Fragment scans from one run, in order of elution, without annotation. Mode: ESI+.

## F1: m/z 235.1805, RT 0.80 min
```
m=86.096 h=11;
m=125.033 h=9;
m=203.927 h=12;
m=213.921 h=16;
m=235.178 h=100
```

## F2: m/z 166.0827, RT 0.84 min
```
m=84.959 h=21;
m=103.053 h=13;
m=120.081 h=100;
m=121.082 h=15;
m=143.997 h=28;
m=149.079 h=12;
m=162.005 h=36
```

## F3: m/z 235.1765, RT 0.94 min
```
m=86.097 h=17;
m=169.146 h=1;
m=205.948 h=1;
m=210.951 h=4;
m=213.925 h=5;
m=235.179 h=100
```

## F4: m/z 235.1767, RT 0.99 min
```
m=86.098 h=100;
m=173.074 h=16;
m=217.072 h=13;
m=217.107 h=10;
m=218.106 h=14;
m=228.227 h=13
```

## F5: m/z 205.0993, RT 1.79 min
```
m=84.960 h=4;
m=144.100 h=10;
m=163.007 h=10;
m=166.101 h=6;
m=177.021 h=4;
m=182.968 h=7;
m=187.057 h=8;
m=188.072 h=100;
m=189.052 h=8;
m=189.075 h=19
```

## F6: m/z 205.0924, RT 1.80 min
```
m=146.059 h=31;
m=160.171 h=5;
m=165.961 h=15;
m=177.015 h=16;
m=181.948 h=13;
m=188.070 h=100;
m=189.072 h=22
```

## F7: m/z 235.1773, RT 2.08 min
```
m=86.100 h=10;
m=125.037 h=2;
m=149.090 h=4;
m=173.077 h=3;
m=211.988 h=3;
m=219.111 h=3;
m=230.082 h=2;
m=235.180 h=100
```

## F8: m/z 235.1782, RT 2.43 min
```
m=86.096 h=22;
m=121.104 h=3;
m=131.049 h=3;
m=148.040 h=1;
m=163.000 h=3;
m=217.097 h=3;
m=235.179 h=100
```

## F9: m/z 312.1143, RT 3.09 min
```
m=99.112 h=18;
m=143.104 h=9;
m=153.065 h=12;
m=174.033 h=8;
m=195.092 h=17;
m=212.025 h=17;
m=219.094 h=10;
m=221.104 h=19;
m=264.144 h=19;
m=265.148 h=13;
m=277.114 h=30;
m=295.122 h=15;
m=295.186 h=9;
m=312.113 h=100
```

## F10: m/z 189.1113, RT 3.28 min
```
m=97.098 h=11;
m=118.995 h=13;
m=125.102 h=14;
m=143.171 h=5;
m=171.101 h=10;
m=185.962 h=9;
m=189.110 h=100
```

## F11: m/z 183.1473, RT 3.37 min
```
m=95.090 h=17;
m=99.042 h=16;
m=116.004 h=19;
m=141.953 h=14;
m=156.137 h=45;
m=159.968 h=58;
m=160.177 h=5;
m=165.092 h=14;
m=171.030 h=6;
m=177.981 h=15;
m=183.146 h=100
```

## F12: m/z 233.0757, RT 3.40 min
```
m=150.983 h=8;
m=191.015 h=9;
m=217.093 h=11;
m=223.038 h=7;
m=233.078 h=100
```

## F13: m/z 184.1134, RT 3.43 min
```
m=107.086 h=15;
m=115.054 h=14;
m=138.065 h=12;
m=143.085 h=9;
m=159.968 h=23;
m=160.969 h=17;
m=161.097 h=31;
m=162.096 h=10;
m=165.104 h=20;
m=177.937 h=12;
m=179.110 h=22;
m=179.197 h=10;
m=181.117 h=20;
m=184.112 h=100
```

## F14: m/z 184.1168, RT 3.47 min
```
m=112.975 h=7;
m=116.965 h=6;
m=123.042 h=9;
m=125.035 h=13;
m=143.090 h=18;
m=156.133 h=9;
m=159.968 h=23;
m=161.098 h=56;
m=162.014 h=8;
m=162.096 h=12;
m=163.107 h=19;
m=168.073 h=10;
m=179.108 h=28;
m=184.114 h=100
```

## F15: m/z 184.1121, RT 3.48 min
```
m=95.014 h=8;
m=113.962 h=13;
m=123.044 h=11;
m=125.061 h=6;
m=143.083 h=8;
m=145.101 h=9;
m=159.965 h=25;
m=160.073 h=8;
m=161.097 h=16;
m=162.099 h=10;
m=163.114 h=36;
m=164.942 h=11;
m=167.108 h=10;
m=184.114 h=100
```

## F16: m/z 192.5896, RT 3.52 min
```
m=113.106 h=100;
m=117.099 h=70;
m=142.064 h=69;
m=162.075 h=76;
m=177.053 h=41
```

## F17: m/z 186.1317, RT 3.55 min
```
m=99.064 h=11;
m=145.107 h=14;
m=145.934 h=21;
m=163.115 h=89;
m=163.184 h=11;
m=164.111 h=13;
m=167.059 h=13;
m=167.107 h=14;
m=181.128 h=25;
m=186.128 h=100
```

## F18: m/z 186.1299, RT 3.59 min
```
m=83.088 h=11;
m=85.105 h=11;
m=89.088 h=3;
m=121.069 h=6;
m=127.100 h=7;
m=128.100 h=7;
m=145.103 h=3;
m=159.969 h=6;
m=163.114 h=100;
m=164.112 h=22;
m=181.117 h=22;
m=186.129 h=61
```

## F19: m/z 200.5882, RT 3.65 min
```
m=99.090 h=74;
m=140.038 h=71;
m=142.056 h=100;
m=152.068 h=16;
m=176.009 h=74;
m=184.012 h=50;
m=196.068 h=61;
m=197.081 h=63
```

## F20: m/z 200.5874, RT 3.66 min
```
m=89.058 h=30;
m=113.103 h=33;
m=114.100 h=25;
m=128.945 h=32;
m=129.106 h=22;
m=159.116 h=39;
m=168.994 h=42;
m=171.942 h=13;
m=177.969 h=7;
m=182.089 h=25;
m=185.013 h=36;
m=187.042 h=39;
m=195.091 h=76;
m=196.077 h=100
```

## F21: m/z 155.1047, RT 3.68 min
```
m=85.033 h=21;
m=95.087 h=64;
m=95.130 h=7;
m=131.974 h=22;
m=155.107 h=100
```

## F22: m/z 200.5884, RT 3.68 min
```
m=112.993 h=42;
m=113.106 h=100;
m=181.128 h=48;
m=183.104 h=39;
m=191.136 h=74;
m=196.085 h=85;
m=199.043 h=92
```

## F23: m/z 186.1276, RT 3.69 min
```
m=83.087 h=4;
m=92.024 h=6;
m=97.970 h=6;
m=99.063 h=6;
m=115.061 h=4;
m=127.095 h=9;
m=145.103 h=4;
m=146.104 h=5;
m=161.054 h=5;
m=163.113 h=100;
m=164.117 h=12;
m=177.017 h=5;
m=181.123 h=29;
m=186.131 h=78
```

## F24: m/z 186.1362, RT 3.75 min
```
m=89.039 h=3;
m=108.048 h=4;
m=117.982 h=4;
m=121.066 h=6;
m=127.092 h=8;
m=145.104 h=13;
m=146.959 h=3;
m=163.115 h=100;
m=164.094 h=4;
m=164.117 h=15;
m=175.037 h=3;
m=181.018 h=4;
m=181.124 h=21;
m=181.968 h=4
```

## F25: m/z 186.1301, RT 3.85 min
```
m=107.054 h=3;
m=115.073 h=4;
m=117.984 h=4;
m=125.027 h=3;
m=125.059 h=4;
m=127.088 h=6;
m=128.088 h=4;
m=145.104 h=11;
m=163.113 h=100;
m=164.113 h=16;
m=181.123 h=28;
m=182.130 h=7;
m=182.151 h=5;
m=186.129 h=63
```

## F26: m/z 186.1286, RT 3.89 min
```
m=75.029 h=7;
m=84.960 h=6;
m=95.017 h=10;
m=99.061 h=12;
m=145.048 h=6;
m=145.101 h=18;
m=163.018 h=7;
m=163.114 h=100;
m=164.117 h=20;
m=165.120 h=6;
m=181.127 h=36;
m=181.954 h=11;
m=182.126 h=9;
m=186.131 h=84
```

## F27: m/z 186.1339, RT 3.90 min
```
m=84.961 h=10;
m=99.066 h=11;
m=111.114 h=7;
m=116.002 h=8;
m=125.034 h=7;
m=145.110 h=6;
m=146.104 h=16;
m=163.114 h=100;
m=163.933 h=7;
m=164.116 h=7;
m=181.011 h=9;
m=181.125 h=37;
m=182.129 h=12;
m=186.132 h=93
```

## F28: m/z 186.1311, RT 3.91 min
```
m=75.025 h=6;
m=79.022 h=6;
m=83.084 h=7;
m=97.037 h=8;
m=109.069 h=6;
m=121.072 h=10;
m=145.103 h=21;
m=153.018 h=7;
m=163.115 h=100;
m=164.115 h=20;
m=181.126 h=56;
m=181.949 h=9;
m=182.124 h=13;
m=186.131 h=100
```

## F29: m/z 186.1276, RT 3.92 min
```
m=125.057 h=4;
m=127.095 h=14;
m=143.013 h=4;
m=145.103 h=12;
m=146.103 h=6;
m=162.104 h=2;
m=163.114 h=100;
m=164.112 h=8;
m=181.008 h=5;
m=181.126 h=22;
m=182.127 h=19;
m=186.130 h=100
```

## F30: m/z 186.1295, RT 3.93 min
```
m=75.024 h=3;
m=89.045 h=3;
m=95.014 h=3;
m=99.061 h=3;
m=123.077 h=3;
m=127.092 h=11;
m=127.113 h=3;
m=145.102 h=13;
m=163.115 h=100;
m=164.107 h=6;
m=181.124 h=29;
m=181.950 h=4;
m=182.125 h=4;
m=186.131 h=43
```

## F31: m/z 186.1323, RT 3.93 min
```
m=79.027 h=3;
m=89.045 h=5;
m=121.069 h=3;
m=126.055 h=4;
m=127.092 h=3;
m=145.103 h=5;
m=146.109 h=4;
m=151.139 h=4;
m=163.115 h=100;
m=164.110 h=8;
m=181.125 h=43;
m=181.944 h=4;
m=182.126 h=3;
m=186.131 h=61
```

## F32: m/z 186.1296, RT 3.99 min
```
m=89.040 h=4;
m=99.064 h=5;
m=105.034 h=3;
m=112.064 h=3;
m=121.068 h=3;
m=127.099 h=3;
m=140.993 h=3;
m=145.101 h=6;
m=146.117 h=3;
m=163.113 h=100;
m=164.114 h=12;
m=167.111 h=3;
m=181.124 h=39;
m=186.130 h=72
```

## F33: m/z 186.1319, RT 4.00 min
```
m=84.962 h=4;
m=107.053 h=5;
m=127.090 h=4;
m=145.104 h=14;
m=151.955 h=3;
m=161.099 h=3;
m=163.113 h=73;
m=164.119 h=5;
m=165.112 h=3;
m=165.127 h=4;
m=181.019 h=4;
m=181.125 h=28;
m=182.132 h=5;
m=186.129 h=100
```

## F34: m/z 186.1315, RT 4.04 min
```
m=83.083 h=5;
m=111.082 h=5;
m=125.093 h=4;
m=127.094 h=9;
m=139.076 h=5;
m=145.102 h=17;
m=158.999 h=4;
m=163.114 h=94;
m=163.941 h=5;
m=164.113 h=14;
m=181.124 h=44;
m=182.126 h=8;
m=183.111 h=4;
m=186.130 h=100
```

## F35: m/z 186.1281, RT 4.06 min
```
m=93.033 h=2;
m=127.039 h=2;
m=127.095 h=7;
m=128.951 h=3;
m=135.081 h=3;
m=140.996 h=4;
m=145.105 h=11;
m=146.106 h=3;
m=155.017 h=3;
m=163.115 h=100;
m=164.117 h=7;
m=181.127 h=35;
m=182.126 h=5;
m=186.131 h=84
```

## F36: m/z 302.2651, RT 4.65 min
```
m=137.056 h=15;
m=212.914 h=14;
m=228.073 h=12;
m=236.240 h=34;
m=237.234 h=11;
m=245.139 h=15;
m=246.220 h=12;
m=252.979 h=12;
m=264.228 h=22;
m=266.246 h=100;
m=267.254 h=14;
m=283.200 h=14;
m=284.118 h=17;
m=284.261 h=22
```

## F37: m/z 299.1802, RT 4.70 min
```
m=121.064 h=11;
m=163.074 h=12;
m=257.248 h=12;
m=280.941 h=7;
m=285.162 h=10;
m=299.184 h=100
```

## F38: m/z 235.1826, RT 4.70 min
```
m=86.096 h=10;
m=117.993 h=3;
m=177.016 h=8;
m=212.957 h=10;
m=217.101 h=6;
m=235.179 h=100
```

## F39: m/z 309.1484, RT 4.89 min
```
m=162.067 h=17;
m=167.088 h=13;
m=177.080 h=10;
m=179.095 h=13;
m=181.121 h=11;
m=203.105 h=10;
m=207.080 h=25;
m=212.921 h=10;
m=215.190 h=12;
m=228.072 h=11;
m=235.074 h=21;
m=251.194 h=13;
m=252.081 h=16;
m=309.153 h=100
```

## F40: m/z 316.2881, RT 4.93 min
```
m=86.058 h=8;
m=96.091 h=8;
m=98.053 h=12;
m=238.246 h=6;
m=250.252 h=40;
m=252.269 h=11;
m=253.263 h=6;
m=262.250 h=7;
m=278.242 h=14;
m=279.222 h=7;
m=280.262 h=100;
m=281.260 h=16;
m=298.277 h=33;
m=316.286 h=15
```

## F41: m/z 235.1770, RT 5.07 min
```
m=86.096 h=100;
m=125.034 h=53;
m=167.015 h=18;
m=232.747 h=40
```

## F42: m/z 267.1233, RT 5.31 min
```
m=85.101 h=14;
m=115.069 h=27;
m=119.049 h=100;
m=120.054 h=61;
m=131.068 h=24;
m=133.132 h=10;
m=151.109 h=29;
m=173.092 h=12;
m=190.110 h=36;
m=249.108 h=33;
m=265.176 h=42;
m=267.126 h=94
```

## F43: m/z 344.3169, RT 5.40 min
```
m=190.951 h=12;
m=223.158 h=13;
m=225.217 h=14;
m=264.270 h=11;
m=278.278 h=16;
m=284.177 h=13;
m=308.294 h=100;
m=309.296 h=16;
m=325.242 h=32;
m=326.299 h=31;
m=328.192 h=12;
m=341.116 h=39;
m=342.259 h=14;
m=344.319 h=53
```

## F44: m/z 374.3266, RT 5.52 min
```
m=105.074 h=7;
m=117.999 h=6;
m=119.050 h=11;
m=153.048 h=6;
m=173.132 h=8;
m=237.111 h=28;
m=247.130 h=7;
m=255.231 h=70;
m=256.234 h=9;
m=268.032 h=3;
m=341.263 h=5;
m=355.209 h=5;
m=372.305 h=3;
m=374.323 h=100
```

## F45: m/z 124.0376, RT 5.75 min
```
m=94.356 h=12;
m=124.039 h=100
```

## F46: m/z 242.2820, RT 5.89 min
```
m=83.970 h=8;
m=139.113 h=12;
m=155.108 h=10;
m=165.124 h=6;
m=181.063 h=8;
m=207.143 h=9;
m=219.013 h=13;
m=242.281 h=100
```

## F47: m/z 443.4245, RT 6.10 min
```
m=120.102 h=4;
m=132.102 h=4;
m=133.086 h=3;
m=195.128 h=3;
m=257.243 h=3;
m=275.036 h=3;
m=318.162 h=3;
m=324.325 h=100;
m=325.325 h=8;
m=351.116 h=3;
m=363.302 h=4;
m=381.154 h=5;
m=385.229 h=3;
m=443.419 h=68
```

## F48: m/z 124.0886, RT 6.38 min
```
m=123.092 h=19;
m=124.038 h=44;
m=124.087 h=100
```

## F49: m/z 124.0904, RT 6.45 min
```
m=123.038 h=8;
m=124.036 h=31;
m=124.087 h=100;
m=124.573 h=4
```

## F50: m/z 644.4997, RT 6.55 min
```
m=115.078 h=10;
m=125.125 h=12;
m=133.083 h=32;
m=170.197 h=14;
m=202.115 h=14;
m=249.108 h=10;
m=254.157 h=11;
m=301.274 h=20;
m=407.264 h=12;
m=621.368 h=9;
m=627.380 h=13;
m=627.467 h=15;
m=631.432 h=9;
m=644.490 h=100
```

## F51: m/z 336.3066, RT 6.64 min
```
m=89.063 h=14;
m=151.095 h=72;
m=169.194 h=7;
m=190.015 h=15;
m=213.215 h=8;
m=241.108 h=5;
m=249.141 h=11;
m=252.944 h=12;
m=282.139 h=5;
m=306.065 h=7;
m=319.283 h=100;
m=320.289 h=49;
m=321.046 h=5;
m=326.913 h=8
```

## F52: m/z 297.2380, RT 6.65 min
```
m=109.098 h=9;
m=123.037 h=8;
m=185.149 h=7;
m=213.107 h=8;
m=238.224 h=14;
m=239.234 h=9;
m=253.262 h=6;
m=279.194 h=6;
m=279.245 h=8;
m=280.266 h=7;
m=295.176 h=6;
m=297.237 h=100
```

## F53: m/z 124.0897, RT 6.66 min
```
m=124.036 h=24;
m=124.088 h=100;
m=124.199 h=3
```

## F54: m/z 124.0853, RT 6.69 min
```
m=83.060 h=4;
m=124.087 h=100
```

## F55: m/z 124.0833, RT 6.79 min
```
m=100.321 h=5;
m=124.086 h=100
```

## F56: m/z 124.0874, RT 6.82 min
```
m=123.089 h=3;
m=123.967 h=3;
m=124.087 h=100
```

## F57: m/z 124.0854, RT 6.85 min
```
m=98.792 h=1;
m=124.087 h=100
```

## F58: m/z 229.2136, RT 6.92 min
```
m=95.087 h=16;
m=121.100 h=13;
m=139.116 h=25;
m=148.079 h=8;
m=149.135 h=17;
m=213.108 h=25;
m=229.215 h=100
```

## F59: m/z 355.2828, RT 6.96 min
```
m=97.096 h=3;
m=119.084 h=3;
m=135.083 h=3;
m=145.105 h=3;
m=251.280 h=3;
m=313.294 h=10;
m=331.302 h=52;
m=332.308 h=15;
m=333.309 h=6;
m=349.274 h=4;
m=349.310 h=9;
m=350.316 h=3;
m=353.287 h=6;
m=355.280 h=100
```

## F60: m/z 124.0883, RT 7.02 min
```
m=107.062 h=4;
m=124.086 h=100
```

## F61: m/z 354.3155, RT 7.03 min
```
m=81.068 h=6;
m=96.016 h=7;
m=97.107 h=7;
m=209.151 h=6;
m=245.231 h=7;
m=265.211 h=6;
m=287.241 h=6;
m=313.287 h=21;
m=314.290 h=7;
m=331.301 h=84;
m=332.305 h=24;
m=339.195 h=7;
m=352.323 h=7;
m=354.317 h=100
```

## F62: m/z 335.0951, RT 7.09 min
```
m=91.057 h=12;
m=123.115 h=7;
m=207.031 h=15;
m=209.007 h=7;
m=210.003 h=6;
m=225.041 h=100;
m=227.019 h=5;
m=228.018 h=11;
m=286.029 h=6;
m=295.114 h=14;
m=296.112 h=23;
m=303.048 h=12;
m=313.105 h=7;
m=335.095 h=75
```

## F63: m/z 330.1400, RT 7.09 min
```
m=109.103 h=12;
m=200.079 h=14;
m=209.018 h=15;
m=209.151 h=15;
m=225.051 h=40;
m=239.234 h=33;
m=242.114 h=14;
m=266.019 h=12;
m=267.001 h=34;
m=283.034 h=21;
m=284.023 h=12;
m=299.061 h=100;
m=300.064 h=63;
m=311.226 h=13
```

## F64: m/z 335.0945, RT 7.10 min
```
m=91.054 h=6;
m=175.972 h=6;
m=207.025 h=4;
m=225.042 h=100;
m=226.046 h=18;
m=230.142 h=4;
m=279.091 h=6;
m=291.138 h=5;
m=295.097 h=12;
m=313.109 h=8;
m=314.106 h=6;
m=333.195 h=6;
m=333.348 h=7;
m=335.095 h=38
```

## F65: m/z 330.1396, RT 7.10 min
```
m=96.090 h=9;
m=123.118 h=9;
m=201.182 h=9;
m=239.233 h=53;
m=283.035 h=12;
m=285.020 h=10;
m=299.062 h=100;
m=300.056 h=11;
m=301.063 h=10;
m=313.116 h=10;
m=313.273 h=43;
m=314.283 h=15;
m=316.096 h=12;
m=328.393 h=9
```

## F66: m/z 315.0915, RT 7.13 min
```
m=225.040 h=12;
m=226.043 h=8;
m=248.981 h=10;
m=266.027 h=6;
m=267.005 h=12;
m=281.055 h=10;
m=283.029 h=21;
m=284.030 h=16;
m=285.017 h=10;
m=299.063 h=100;
m=300.064 h=66;
m=301.061 h=38;
m=302.053 h=10;
m=302.087 h=5
```

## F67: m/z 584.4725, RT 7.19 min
```
m=109.075 h=8;
m=111.119 h=9;
m=133.086 h=20;
m=135.114 h=7;
m=201.161 h=7;
m=269.127 h=7;
m=284.957 h=8;
m=285.282 h=10;
m=311.189 h=7;
m=371.218 h=12;
m=467.202 h=7;
m=567.455 h=45;
m=568.444 h=11;
m=584.480 h=100
```

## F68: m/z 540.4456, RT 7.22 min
```
m=133.086 h=17;
m=134.094 h=10;
m=177.111 h=12;
m=184.115 h=9;
m=195.007 h=12;
m=195.131 h=14;
m=281.179 h=10;
m=285.276 h=16;
m=327.201 h=15;
m=383.301 h=10;
m=385.182 h=10;
m=523.421 h=60;
m=524.420 h=30;
m=540.453 h=100
```

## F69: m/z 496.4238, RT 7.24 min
```
m=95.053 h=23;
m=95.089 h=19;
m=101.061 h=18;
m=133.085 h=25;
m=168.035 h=23;
m=239.131 h=20;
m=262.149 h=25;
m=283.172 h=22;
m=286.282 h=22;
m=465.333 h=23;
m=479.392 h=99;
m=479.405 h=100;
m=480.389 h=50;
m=496.428 h=95
```

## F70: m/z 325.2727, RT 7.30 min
```
m=179.138 h=8;
m=219.016 h=8;
m=265.098 h=7;
m=284.294 h=8;
m=289.201 h=10;
m=323.284 h=5;
m=325.269 h=100
```

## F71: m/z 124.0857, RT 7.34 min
```
m=115.966 h=2;
m=124.087 h=100
```

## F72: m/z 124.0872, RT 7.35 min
```
m=82.068 h=3;
m=124.087 h=100
```

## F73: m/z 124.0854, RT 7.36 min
```
m=123.089 h=8;
m=123.418 h=2;
m=124.037 h=17;
m=124.086 h=100
```

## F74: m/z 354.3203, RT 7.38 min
```
m=95.019 h=8;
m=103.061 h=4;
m=117.076 h=5;
m=132.091 h=4;
m=147.083 h=10;
m=159.116 h=5;
m=303.278 h=4;
m=313.286 h=15;
m=331.301 h=100;
m=332.305 h=19;
m=338.301 h=5;
m=349.312 h=8;
m=350.327 h=5;
m=354.317 h=78
```

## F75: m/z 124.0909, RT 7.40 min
```
m=115.963 h=2;
m=124.087 h=100
```

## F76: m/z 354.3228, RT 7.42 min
```
m=97.050 h=7;
m=101.045 h=6;
m=113.135 h=5;
m=117.073 h=5;
m=131.088 h=10;
m=267.243 h=5;
m=293.245 h=5;
m=313.286 h=12;
m=314.293 h=7;
m=331.300 h=100;
m=332.305 h=27;
m=333.303 h=7;
m=349.323 h=10;
m=354.320 h=89
```

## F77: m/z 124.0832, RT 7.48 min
```
m=123.091 h=8;
m=124.036 h=21;
m=124.087 h=100;
m=124.125 h=1
```

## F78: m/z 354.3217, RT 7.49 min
```
m=89.040 h=6;
m=95.016 h=8;
m=107.052 h=6;
m=113.082 h=5;
m=117.069 h=8;
m=147.081 h=7;
m=197.193 h=6;
m=251.195 h=6;
m=313.290 h=17;
m=329.334 h=5;
m=331.300 h=100;
m=332.303 h=17;
m=349.308 h=8;
m=354.318 h=67
```

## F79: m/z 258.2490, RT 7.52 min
```
m=89.061 h=18;
m=103.076 h=14;
m=104.079 h=24;
m=115.069 h=13;
m=117.102 h=9;
m=139.111 h=13;
m=218.106 h=10;
m=219.100 h=12;
m=258.249 h=100
```

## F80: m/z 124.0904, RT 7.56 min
```
m=116.966 h=4;
m=124.087 h=100
```

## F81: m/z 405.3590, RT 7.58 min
```
m=133.087 h=27;
m=141.072 h=34;
m=195.122 h=100;
m=283.260 h=13;
m=296.990 h=12;
m=334.218 h=20;
m=345.220 h=33
```

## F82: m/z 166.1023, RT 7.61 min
```
m=103.052 h=26;
m=124.089 h=100;
m=125.070 h=34
```

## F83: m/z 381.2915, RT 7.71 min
```
m=189.162 h=15;
m=203.009 h=8;
m=209.154 h=10;
m=219.209 h=9;
m=231.201 h=7;
m=268.236 h=2;
m=305.273 h=6;
m=321.269 h=7;
m=334.225 h=4;
m=366.666 h=3;
m=379.185 h=7;
m=381.295 h=100
```

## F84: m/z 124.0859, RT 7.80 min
```
m=107.061 h=3;
m=124.086 h=100
```

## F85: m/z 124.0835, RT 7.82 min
```
m=116.975 h=1;
m=124.087 h=100
```

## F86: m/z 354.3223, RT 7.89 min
```
m=97.101 h=7;
m=99.064 h=6;
m=101.043 h=9;
m=113.080 h=5;
m=131.093 h=8;
m=289.261 h=6;
m=293.216 h=6;
m=313.292 h=17;
m=314.297 h=8;
m=331.303 h=100;
m=332.301 h=12;
m=333.301 h=8;
m=349.310 h=11;
m=354.318 h=78
```

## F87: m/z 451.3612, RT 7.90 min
```
m=139.148 h=38;
m=177.161 h=90;
m=187.146 h=41;
m=189.162 h=82;
m=201.168 h=85;
m=202.161 h=100;
m=203.180 h=74;
m=209.126 h=57;
m=261.192 h=59;
m=269.228 h=40;
m=289.164 h=45;
m=327.230 h=55;
m=392.336 h=44;
m=414.248 h=42
```

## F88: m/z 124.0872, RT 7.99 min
```
m=116.963 h=1;
m=124.087 h=100
```

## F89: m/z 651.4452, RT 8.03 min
```
m=151.072 h=7;
m=162.082 h=6;
m=187.113 h=7;
m=193.130 h=8;
m=211.211 h=7;
m=241.161 h=7;
m=274.120 h=6;
m=341.152 h=8;
m=395.199 h=7;
m=411.360 h=11;
m=427.368 h=9;
m=455.371 h=8;
m=649.424 h=9;
m=651.450 h=100
```

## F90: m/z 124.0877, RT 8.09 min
```
m=83.063 h=2;
m=124.086 h=100
```

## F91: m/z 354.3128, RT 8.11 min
```
m=99.065 h=14;
m=101.041 h=5;
m=107.051 h=6;
m=131.095 h=5;
m=156.135 h=5;
m=159.093 h=7;
m=273.228 h=6;
m=287.243 h=5;
m=313.289 h=13;
m=314.289 h=9;
m=331.299 h=100;
m=332.305 h=8;
m=333.305 h=8;
m=349.316 h=6
```

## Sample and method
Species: Homo sapiens
Mass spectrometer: maXis
Preparation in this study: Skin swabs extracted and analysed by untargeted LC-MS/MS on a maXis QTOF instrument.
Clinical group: psoriasis
Material: skin swab
Data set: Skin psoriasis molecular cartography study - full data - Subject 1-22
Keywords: Skin, Psoriasis
MassIVE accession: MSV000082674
